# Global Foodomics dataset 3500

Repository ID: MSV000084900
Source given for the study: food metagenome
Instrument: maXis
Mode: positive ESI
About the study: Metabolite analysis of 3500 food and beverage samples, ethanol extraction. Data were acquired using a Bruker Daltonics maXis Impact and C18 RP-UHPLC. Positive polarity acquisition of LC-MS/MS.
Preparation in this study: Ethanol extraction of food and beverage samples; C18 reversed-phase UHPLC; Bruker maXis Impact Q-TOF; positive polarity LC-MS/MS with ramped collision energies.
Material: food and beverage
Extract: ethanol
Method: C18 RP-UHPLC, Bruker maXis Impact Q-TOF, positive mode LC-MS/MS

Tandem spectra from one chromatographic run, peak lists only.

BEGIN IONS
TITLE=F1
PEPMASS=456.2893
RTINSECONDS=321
137.0619 11
162.1048 20
174.1043 16
200.1214 5
206.0956 13
214.1358 5
215.1832 7
238.1356 6
240.1509 4
304.1939 14
376.2782 20
377.2817 7
392.2722 25
393.2745 5
394.2874 19
395.2941 6
408.2638 6
420.2703 9
436.2516 12
438.2789 17
439.2833 7
454.2630 100
END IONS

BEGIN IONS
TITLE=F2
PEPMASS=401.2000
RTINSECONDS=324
122.0387 3
131.0515 12
137.0614 100
138.0655 8
145.0665 4
151.0765 3
163.0774 25
164.0819 2
175.0783 3
177.0934 5
185.0978 3
217.1258 6
END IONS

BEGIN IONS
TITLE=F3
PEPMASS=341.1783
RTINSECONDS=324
103.0576 6
107.0512 6
117.0717 5
122.0382 6
131.0512 28
132.0556 2
137.0618 100
138.0654 8
145.0668 15
151.0770 7
157.0678 4
157.1029 5
159.0820 4
163.0774 55
164.0795 6
175.0760 4
176.0851 4
177.0934 16
185.0976 5
191.1104 3
217.1231 11
341.1734 4
END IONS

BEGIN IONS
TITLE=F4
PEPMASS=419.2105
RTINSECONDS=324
122.0380 2
131.0509 10
137.0616 100
138.0652 9
145.0678 3
151.0409 4
151.0769 3
163.0776 29
164.0804 3
175.0786 3
176.0850 3
177.0930 9
185.0972 6
191.1085 2
203.1089 2
217.1251 12
341.1785 2
419.2066 5
END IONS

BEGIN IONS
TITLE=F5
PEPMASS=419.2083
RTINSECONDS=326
131.0513 9
137.0620 100
138.0636 11
145.0691 3
151.0415 19
163.0773 27
164.0811 4
167.0742 3
175.0773 9
176.0869 2
177.0931 7
185.0973 4
189.0943 3
203.1095 3
207.1035 3
217.1244 11
277.1858 3
299.1645 7
332.2618 5
359.1850 9
360.1883 2
419.2069 33
END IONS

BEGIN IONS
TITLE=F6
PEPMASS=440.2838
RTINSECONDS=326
137.0617 8
146.0996 2
177.0562 4
188.1186 2
200.1452 1
202.1220 2
204.1406 2
216.1412 5
241.1113 2
242.1566 2
246.2233 1
272.2043 5
286.2218 3
290.2149 6
291.2188 2
336.1987 2
338.1791 3
422.2740 8
423.2751 3
425.2625 3
438.2716 4
440.2836 100
END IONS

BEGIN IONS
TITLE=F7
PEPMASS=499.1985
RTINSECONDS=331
137.0620 36
138.0651 5
147.0462 2
153.0567 28
154.0605 4
163.0777 9
175.0389 4
179.0725 24
180.0759 4
193.0882 6
217.1252 5
357.1727 6
379.1556 24
380.1586 7
395.1208 5
398.1055 3
413.1313 10
414.1351 3
439.1768 28
440.1800 8
455.1434 3
499.1978 100
END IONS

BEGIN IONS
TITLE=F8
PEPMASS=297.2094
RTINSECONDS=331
103.0564 7
117.0721 5
122.0386 6
131.0515 26
132.0553 2
137.0617 100
138.0656 5
145.0667 9
163.0772 23
164.0812 3
177.0925 9
END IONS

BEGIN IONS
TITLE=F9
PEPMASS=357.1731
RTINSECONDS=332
131.0514 21
133.0670 6
137.0618 90
138.0326 5
138.0652 6
145.0667 8
147.0459 38
151.0773 5
153.0567 81
154.0602 5
161.0616 13
163.0774 37
175.0779 8
176.0850 6
177.0939 9
179.0726 100
180.0755 8
185.0989 8
193.0882 29
203.1100 5
217.1255 14
357.1728 7
END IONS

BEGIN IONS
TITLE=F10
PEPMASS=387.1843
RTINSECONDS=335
103.0568 4
122.0381 4
123.0461 41
124.0500 3
131.0514 22
132.0539 2
137.0617 100
138.0655 9
145.0671 6
149.0618 17
157.1030 3
161.0619 4
163.0776 33
164.0808 3
177.0934 6
185.0987 5
203.1089 6
217.1250 4
END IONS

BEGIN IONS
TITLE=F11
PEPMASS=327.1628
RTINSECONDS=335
103.0558 5
107.0528 5
117.0723 4
122.0366 4
123.0462 86
124.0489 8
131.0510 24
137.0619 100
138.0655 5
145.0665 17
149.0627 22
151.0781 5
155.1109 4
159.0821 4
163.0773 37
177.0919 10
187.0821 3
191.1091 4
203.1094 4
217.1252 6
275.2038 4
293.2125 5
END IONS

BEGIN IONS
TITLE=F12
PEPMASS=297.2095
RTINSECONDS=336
103.0567 7
117.0720 3
122.0385 5
131.0513 25
137.0618 100
138.0652 8
145.0669 9
163.0777 23
164.0809 2
177.0937 8
END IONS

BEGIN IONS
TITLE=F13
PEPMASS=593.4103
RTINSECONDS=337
131.0513 5
137.0618 100
138.0652 10
145.0670 2
155.1455 2
163.0777 53
164.0812 6
177.0935 19
178.0969 2
191.1094 3
207.1408 2
229.1616 4
261.1881 71
262.1914 14
279.1989 7
297.2095 4
END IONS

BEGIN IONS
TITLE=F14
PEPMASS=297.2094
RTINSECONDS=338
103.0567 7
117.0722 4
122.0380 5
131.0512 26
132.0549 2
137.0616 100
138.0649 8
145.0669 8
163.0778 24
164.0816 2
177.0933 8
END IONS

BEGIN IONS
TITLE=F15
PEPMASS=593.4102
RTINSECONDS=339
131.0516 6
137.0617 100
138.0650 11
145.0670 2
155.1446 3
163.0778 53
164.0803 6
173.0991 3
177.0935 20
178.0966 3
191.1080 3
207.1398 2
229.1609 4
261.1881 61
262.1909 13
279.1996 6
297.2090 2
316.1840 3
331.1923 4
373.1865 5
579.3945 2
END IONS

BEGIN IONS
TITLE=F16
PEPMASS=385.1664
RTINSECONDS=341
109.1043 5
119.0893 5
123.0451 8
127.0412 5
131.0505 6
135.1193 11
137.0616 100
145.0311 4
153.0582 5
161.0595 6
163.0767 7
166.0882 10
167.0704 26
175.1169 5
177.0573 11
193.0513 7
193.0892 7
203.1114 8
247.1283 7
341.1360 7
343.1922 6
385.1649 16
END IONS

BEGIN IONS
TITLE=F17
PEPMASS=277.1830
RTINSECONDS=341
103.0565 30
104.0604 2
131.0511 100
132.0548 7
137.0617 8
163.0779 12
END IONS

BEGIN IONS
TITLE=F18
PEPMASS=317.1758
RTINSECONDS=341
82.9833 2
122.0390 6
123.0418 2
135.1200 3
137.0618 100
138.0656 26
160.9931 7
179.0056 6
193.0191 8
197.0139 5
200.0630 3
203.0689 4
211.0304 4
219.0355 18
220.0373 4
237.0461 32
238.0483 16
239.0490 3
240.0333 2
255.0586 6
256.0569 2
317.1779 21
END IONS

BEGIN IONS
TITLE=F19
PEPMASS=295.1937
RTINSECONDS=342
99.0829 2
103.0564 23
104.0597 2
122.0384 4
131.0512 100
132.0547 8
137.0617 76
138.0648 6
163.0776 24
164.0812 2
END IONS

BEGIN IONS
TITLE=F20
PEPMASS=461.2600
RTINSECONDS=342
137.0617 100
138.0655 9
185.0859 4
187.0545 6
193.0196 5
200.0621 26
207.0701 11
211.0304 5
219.0359 19
233.0512 9
235.1020 6
237.0463 33
238.0511 3
251.0616 19
255.0574 10
257.1147 24
264.1240 4
269.0738 8
314.1672 18
314.6690 6
333.1428 4
351.1515 5
END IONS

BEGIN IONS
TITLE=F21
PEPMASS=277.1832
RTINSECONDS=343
115.0565 8
117.0721 35
118.0756 3
122.0384 3
131.0513 3
137.0619 40
138.0654 3
143.0511 9
145.0670 100
146.0707 9
157.0675 3
161.0621 3
162.0700 33
163.0753 5
175.0779 6
177.0936 77
178.0970 7
179.0727 2
189.0938 4
END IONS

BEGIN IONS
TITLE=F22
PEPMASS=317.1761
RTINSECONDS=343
107.0912 6
119.0854 6
121.1036 6
122.0367 11
123.0434 7
133.1040 8
135.1208 11
137.0622 100
138.0647 22
139.0682 6
145.1100 6
157.1027 6
160.9939 8
179.0048 6
197.0124 7
233.0533 24
234.0572 5
251.0599 36
252.0671 16
269.0749 8
270.0768 7
317.1755 68
END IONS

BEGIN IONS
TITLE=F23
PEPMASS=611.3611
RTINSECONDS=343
137.0619 14
214.0784 4
233.0514 4
235.1021 3
251.0622 6
264.1230 7
269.0733 4
314.1677 26
314.6696 11
315.1706 3
317.1762 100
318.1796 19
319.1821 2
END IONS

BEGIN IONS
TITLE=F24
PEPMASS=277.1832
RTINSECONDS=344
115.0565 9
116.0629 2
117.0721 38
118.0756 3
122.0385 5
137.0619 57
138.0655 4
143.0513 9
144.0578 2
145.0670 100
146.0707 8
157.0668 3
161.0619 3
162.0701 32
163.0751 5
175.0779 6
177.0936 70
178.0970 7
179.0727 3
189.0936 4
END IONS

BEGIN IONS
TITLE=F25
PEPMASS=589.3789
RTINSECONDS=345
137.0619 100
138.0653 12
141.1294 9
145.0670 7
177.0935 72
178.0969 9
179.0728 18
180.0761 2
259.1725 10
260.1759 2
277.1831 34
278.1867 7
END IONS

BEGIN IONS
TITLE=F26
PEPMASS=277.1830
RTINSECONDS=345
115.0564 9
117.0721 38
118.0755 3
122.0381 4
137.0618 47
138.0654 4
143.0512 9
144.0578 2
145.0669 100
146.0706 9
155.0623 2
157.0670 3
161.0621 3
162.0698 33
163.0747 4
175.0778 6
177.0933 69
178.0966 6
179.0727 2
189.0935 4
END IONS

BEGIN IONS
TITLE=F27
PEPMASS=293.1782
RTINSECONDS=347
89.0411 4
115.0571 2
117.0356 27
117.0724 2
118.0393 2
122.0382 3
134.0385 3
137.0617 59
138.0656 3
143.0509 5
145.0305 100
145.0664 4
146.0341 8
149.0618 25
150.0651 2
175.0782 2
177.0569 99
177.0932 3
178.0606 9
179.0697 3
193.0888 3
END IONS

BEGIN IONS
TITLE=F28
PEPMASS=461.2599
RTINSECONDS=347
122.0396 4
137.0619 100
138.0657 10
143.0512 5
181.0884 4
194.0612 7
214.0773 9
233.0515 31
234.0553 4
235.1001 5
244.1057 5
251.0614 52
252.0654 8
264.1234 9
269.0730 26
270.0766 4
272.1216 3
309.1046 3
314.1671 13
314.6681 6
333.1385 3
458.2868 8
END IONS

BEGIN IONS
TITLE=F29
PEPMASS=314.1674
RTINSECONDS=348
122.0387 5
137.0618 100
138.0655 9
145.0670 4
160.9923 2
177.0935 4
179.0030 3
179.0728 3
233.0517 11
251.0618 17
252.0642 3
269.0724 7
END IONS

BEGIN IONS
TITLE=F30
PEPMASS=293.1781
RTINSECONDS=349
89.0411 3
115.0566 2
117.0359 26
117.0719 3
118.0394 2
122.0387 5
134.0375 3
137.0618 100
138.0652 5
143.0508 5
145.0306 93
145.0670 7
146.0340 9
149.0620 22
150.0648 2
151.0767 2
162.0699 3
177.0570 81
177.0943 5
178.0605 7
179.0710 4
193.0876 2
END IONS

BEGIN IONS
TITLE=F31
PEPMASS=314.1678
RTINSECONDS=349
122.0383 7
137.0618 100
138.0647 9
145.0669 4
160.9931 3
177.0946 5
179.0043 2
179.0741 2
233.0509 11
251.0626 17
252.0637 2
269.0741 7
END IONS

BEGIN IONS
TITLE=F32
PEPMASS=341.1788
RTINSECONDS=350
105.0716 4
107.0516 100
108.0552 7
121.0641 3
122.0392 5
133.0670 26
134.0720 3
137.0621 84
138.0624 2
145.0662 11
146.0753 3
147.0473 3
147.0822 11
161.0626 2
161.0986 3
167.0740 8
177.0573 2
179.0743 3
187.1146 8
188.1174 3
193.0885 9
207.1001 2
END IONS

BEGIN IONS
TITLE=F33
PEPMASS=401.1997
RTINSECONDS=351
105.0729 4
107.0513 100
108.0556 7
121.0669 4
133.0665 37
134.0697 3
135.1190 4
137.0614 4
145.0662 13
147.0823 15
159.0830 3
161.0616 7
161.0973 5
167.0732 48
168.0756 4
180.1019 2
187.1135 21
188.1169 3
193.0885 33
194.0921 4
203.1091 4
207.1039 4
END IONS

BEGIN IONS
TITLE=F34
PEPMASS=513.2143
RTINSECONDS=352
137.0618 20
138.0659 2
159.0427 2
161.0625 1
163.0776 7
167.0729 29
168.0764 3
177.0936 2
189.0549 6
193.0884 19
194.0924 4
207.1045 3
217.1252 4
317.1399 3
371.1899 4
372.1909 1
393.1715 21
394.1744 6
453.1930 29
454.1962 7
455.2001 1
513.2138 100
END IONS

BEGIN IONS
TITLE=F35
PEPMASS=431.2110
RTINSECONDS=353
105.0723 3
122.0383 3
131.0511 9
133.0662 8
137.0618 77
138.0648 8
145.0676 3
157.1028 3
161.0622 15
163.0773 24
164.0808 3
167.0726 100
168.0760 9
175.0779 7
176.0854 4
177.0935 5
185.0984 5
193.0886 74
194.0920 10
203.1103 3
207.1047 9
217.1244 9
END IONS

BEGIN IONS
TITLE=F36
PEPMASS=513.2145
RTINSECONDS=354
137.0620 21
138.0650 3
159.0444 3
161.0614 2
163.0776 7
167.0727 29
168.0761 4
177.0920 2
185.0999 2
189.0550 6
193.0887 22
194.0916 4
207.1043 4
217.1258 5
317.1403 4
371.1896 4
372.1932 1
393.1709 26
394.1751 7
453.1931 31
454.1957 10
513.2144 100
END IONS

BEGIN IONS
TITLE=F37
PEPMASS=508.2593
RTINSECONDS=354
131.0517 5
137.0619 67
138.0650 6
161.0618 7
163.0778 31
164.0814 4
167.0725 93
168.0757 9
175.0784 4
177.0936 8
185.0995 5
193.0885 100
194.0922 13
203.1092 5
207.1043 19
217.1250 24
221.1201 4
247.1362 6
371.1895 24
372.1919 5
393.1703 7
453.1932 8
END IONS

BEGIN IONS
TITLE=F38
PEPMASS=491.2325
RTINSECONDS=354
131.0510 7
133.0667 5
137.0617 70
138.0652 7
161.0619 11
163.0777 32
164.0811 4
167.0726 92
168.0761 11
175.0776 6
177.0934 7
185.0984 5
193.0884 100
194.0921 13
203.1095 4
207.1044 17
215.1101 3
217.1251 17
221.1199 5
247.1354 4
371.1891 12
372.1923 3
END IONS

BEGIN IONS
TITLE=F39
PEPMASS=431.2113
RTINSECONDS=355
122.0381 3
131.0514 11
133.0667 10
137.0617 80
138.0653 7
145.0679 3
151.0775 3
161.0620 17
163.0778 24
164.0801 3
167.0728 100
168.0762 11
175.0780 6
176.0838 3
177.0933 5
185.0988 5
193.0885 84
194.0920 10
203.1100 3
207.1046 10
210.0786 8
217.1259 10
END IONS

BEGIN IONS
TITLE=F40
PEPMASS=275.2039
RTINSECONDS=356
115.0558 5
117.0719 20
121.0672 6
137.0621 12
145.0672 54
146.0742 27
147.0806 8
151.0775 68
159.0826 9
160.0904 26
161.0624 6
162.0696 21
165.0939 9
174.1046 7
175.0772 6
176.0857 10
177.0936 100
178.0966 7
189.0927 6
190.1015 7
191.1087 49
205.1254 9
END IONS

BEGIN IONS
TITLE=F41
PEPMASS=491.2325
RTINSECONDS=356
131.0512 9
133.0668 6
137.0619 75
138.0650 8
151.0776 4
161.0621 12
163.0777 33
164.0810 4
167.0726 95
168.0765 10
175.0778 6
177.0927 8
181.0886 6
185.0983 5
193.0887 100
194.0919 15
203.1098 5
207.1045 21
217.1249 15
221.1200 6
247.1362 4
371.1889 10
END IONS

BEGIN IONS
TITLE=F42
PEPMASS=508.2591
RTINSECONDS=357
131.0515 7
137.0619 77
138.0652 8
149.0627 4
161.0621 7
163.0777 38
167.0726 99
168.0758 8
177.0938 11
181.0875 12
185.0988 5
193.0887 100
194.0918 17
203.1085 8
207.1046 30
217.1246 25
221.1199 7
247.1359 6
371.1880 20
372.1930 5
393.1698 11
453.1922 11
END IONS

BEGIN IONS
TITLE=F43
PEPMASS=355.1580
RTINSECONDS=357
117.0701 3
122.0397 6
131.0511 3
137.0620 100
138.0634 6
145.0675 3
145.0924 3
153.0548 4
163.0788 3
166.0916 3
177.0916 6
179.0732 6
204.1035 3
218.1184 7
228.1771 4
242.1921 6
268.1385 4
272.1700 14
282.1508 17
283.1557 9
287.1942 4
353.2381 3
END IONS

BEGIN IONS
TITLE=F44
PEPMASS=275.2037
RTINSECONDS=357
115.0568 10
117.0718 34
131.0506 3
137.0621 25
143.0512 12
145.0672 100
146.0729 9
147.0773 2
151.0764 10
155.0622 3
157.0674 2
159.0819 3
160.0914 4
161.0618 4
162.0702 29
163.0777 4
175.0780 10
176.0851 3
177.0933 78
178.0964 5
189.0945 6
191.1089 8
END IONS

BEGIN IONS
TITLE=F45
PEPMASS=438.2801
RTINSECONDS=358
95.0630 8
119.0879 15
133.1037 6
159.1191 8
162.1051 38
174.1052 30
188.1208 7
189.1666 26
200.1214 8
206.0954 23
215.1823 30
216.1859 5
238.1369 12
240.1526 7
252.1532 21
253.1576 6
266.1690 6
376.2792 100
377.2823 30
378.2911 7
420.2695 34
421.2727 10
END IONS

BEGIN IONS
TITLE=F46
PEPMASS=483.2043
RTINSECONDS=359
131.0523 3
137.0620 67
138.0660 9
159.0444 6
162.1059 3
163.0777 19
164.0811 3
174.1051 4
177.0938 4
185.0979 3
217.1247 11
341.1784 4
363.1610 14
364.1648 4
376.2812 4
392.2743 7
394.2890 3
420.2684 3
423.1819 24
424.1855 7
438.2804 4
483.2043 100
END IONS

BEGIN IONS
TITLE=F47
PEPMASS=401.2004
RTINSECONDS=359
103.0568 2
122.0384 4
131.0516 12
137.0619 100
138.0657 10
145.0667 3
151.0780 2
157.1033 2
163.0777 28
164.0796 3
175.0780 3
176.0855 2
177.0935 7
185.0985 5
217.1250 9
END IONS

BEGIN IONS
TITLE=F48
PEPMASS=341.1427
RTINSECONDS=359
107.0516 100
108.0547 6
117.0353 6
122.0389 4
131.0517 16
137.0619 80
138.0656 5
145.0307 29
145.0669 6
147.0464 14
149.0631 5
151.0774 5
157.0673 6
163.0779 27
177.0571 53
177.0934 8
178.0612 4
185.0622 10
203.0733 4
217.0897 4
217.1260 6
235.0985 7
END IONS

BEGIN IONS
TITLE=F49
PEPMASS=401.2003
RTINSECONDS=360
103.0568 2
122.0388 4
131.0513 14
137.0619 100
138.0653 9
145.0667 3
151.0775 2
157.1034 3
163.0778 30
164.0812 3
175.0778 3
176.0850 3
177.0936 7
185.0990 5
217.1252 8
END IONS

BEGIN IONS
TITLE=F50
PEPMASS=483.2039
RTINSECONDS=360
131.0515 5
137.0618 76
138.0650 12
139.0664 2
159.0439 9
163.0778 23
164.0817 4
177.0937 7
185.0981 3
217.1252 11
235.0321 2
253.0411 3
341.1801 4
363.1610 16
364.1646 5
382.1120 3
397.1376 3
423.1816 24
424.1861 7
480.2698 14
481.2731 4
483.2035 100
END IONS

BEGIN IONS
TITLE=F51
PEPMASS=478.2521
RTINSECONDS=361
107.0756 3
122.0386 2
131.0514 5
137.0620 100
138.0653 10
163.0779 28
164.0815 3
177.0936 8
185.0986 3
204.1415 4
217.1255 14
218.1292 2
270.1165 2
298.1474 3
324.2000 2
326.1795 3
340.1953 3
341.1795 6
342.2108 21
343.2139 5
END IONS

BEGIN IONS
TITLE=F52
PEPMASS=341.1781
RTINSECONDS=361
103.0566 5
107.0519 16
122.0381 5
131.0511 15
137.0619 100
138.0647 8
145.0308 4
145.0675 8
147.0457 2
151.0780 4
159.0817 2
163.0778 30
164.0812 2
177.0577 7
177.0931 7
185.0990 3
191.1113 2
217.1245 5
END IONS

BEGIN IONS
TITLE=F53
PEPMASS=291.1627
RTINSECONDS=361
89.0410 3
117.0358 26
134.0385 4
137.0619 3
145.0306 100
146.0341 8
149.0619 24
150.0652 2
177.0572 97
178.0603 9
END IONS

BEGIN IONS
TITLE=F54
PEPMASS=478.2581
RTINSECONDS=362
107.0749 3
122.0380 2
131.0510 3
137.0618 75
138.0657 6
163.0777 19
164.0811 2
177.0937 5
185.0996 3
191.1084 2
204.1411 4
217.1255 9
218.1309 2
270.1156 2
298.1466 2
300.1988 2
326.1783 3
340.1939 2
341.1808 3
342.2099 17
343.2132 4
478.2637 100
END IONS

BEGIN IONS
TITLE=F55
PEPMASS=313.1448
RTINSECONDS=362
117.0357 5
122.0386 10
131.0511 4
137.0622 100
138.0657 14
145.0304 12
145.0675 6
146.0745 7
149.0615 5
151.0781 40
152.0822 4
163.0785 6
177.0574 13
177.0932 20
195.0727 5
199.9804 5
213.0836 5
217.9900 4
219.0001 6
231.0913 7
237.0099 5
313.1429 9
END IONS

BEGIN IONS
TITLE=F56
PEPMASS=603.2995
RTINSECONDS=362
137.0622 3
177.0572 7
310.1369 4
311.1441 5
313.1450 100
314.1481 18
315.1598 27
316.1631 3
319.1416 13
347.1205 2
365.1317 3
END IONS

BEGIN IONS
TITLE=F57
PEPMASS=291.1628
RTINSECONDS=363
89.0415 4
117.0356 32
118.0394 2
122.0383 4
134.0390 4
137.0620 48
138.0654 2
145.0306 100
146.0341 9
149.0621 27
151.0776 7
177.0571 97
177.0936 3
178.0607 8
END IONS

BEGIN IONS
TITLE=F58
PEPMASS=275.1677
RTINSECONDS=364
117.0723 6
121.0669 7
136.0541 6
145.0671 15
146.0746 34
147.0815 8
151.0776 74
152.0813 6
159.0826 10
160.0905 24
161.0621 5
162.0699 10
165.0939 7
173.0986 4
174.1060 5
176.0855 11
177.0936 100
178.0974 9
190.1018 6
191.1093 51
192.1134 5
205.1254 8
END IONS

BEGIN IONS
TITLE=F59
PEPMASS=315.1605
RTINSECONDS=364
122.0384 16
137.0619 75
138.0647 20
146.0763 11
147.0783 15
148.0805 7
149.0626 7
151.0773 100
152.0812 93
153.0834 55
154.0850 7
160.9917 5
161.0957 5
162.0972 5
177.0581 5
177.0934 27
178.0967 36
179.0991 24
191.1081 11
192.1130 11
213.0839 7
315.1639 15
END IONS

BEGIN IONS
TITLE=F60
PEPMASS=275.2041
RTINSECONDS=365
117.0722 8
121.0675 7
136.0542 8
145.0669 18
146.0748 38
147.0813 9
151.0777 84
152.0811 6
159.0825 10
160.0910 27
161.0623 6
162.0699 11
165.0931 8
174.1059 6
176.0859 11
177.0935 100
178.0969 9
189.0938 5
190.1011 6
191.1095 50
205.1250 8
275.2039 6
END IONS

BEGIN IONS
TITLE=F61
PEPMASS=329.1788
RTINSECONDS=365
91.0570 4
93.0726 15
105.0726 2
107.0880 23
117.0358 15
135.1191 15
145.0306 74
146.0342 6
149.0617 14
151.0779 4
177.0572 100
178.0608 8
END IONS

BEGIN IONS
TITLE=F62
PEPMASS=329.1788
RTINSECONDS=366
79.0571 2
89.0412 2
91.0569 5
93.0727 18
105.0717 2
107.0880 24
108.0909 3
117.0356 16
135.1188 15
137.0619 2
145.0306 78
146.0344 6
149.0619 16
151.0786 4
177.0573 100
178.0603 7
END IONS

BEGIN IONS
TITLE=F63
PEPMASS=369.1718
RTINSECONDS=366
122.0387 4
137.0619 45
138.0653 3
145.0310 17
146.1011 3
149.0640 3
151.0775 3
153.0574 3
177.0580 29
196.1152 5
210.1308 16
211.1351 10
282.1518 18
283.1552 15
284.1624 4
296.1682 99
297.1717 100
298.1775 18
299.1830 3
366.2473 6
367.2499 13
369.1692 9
END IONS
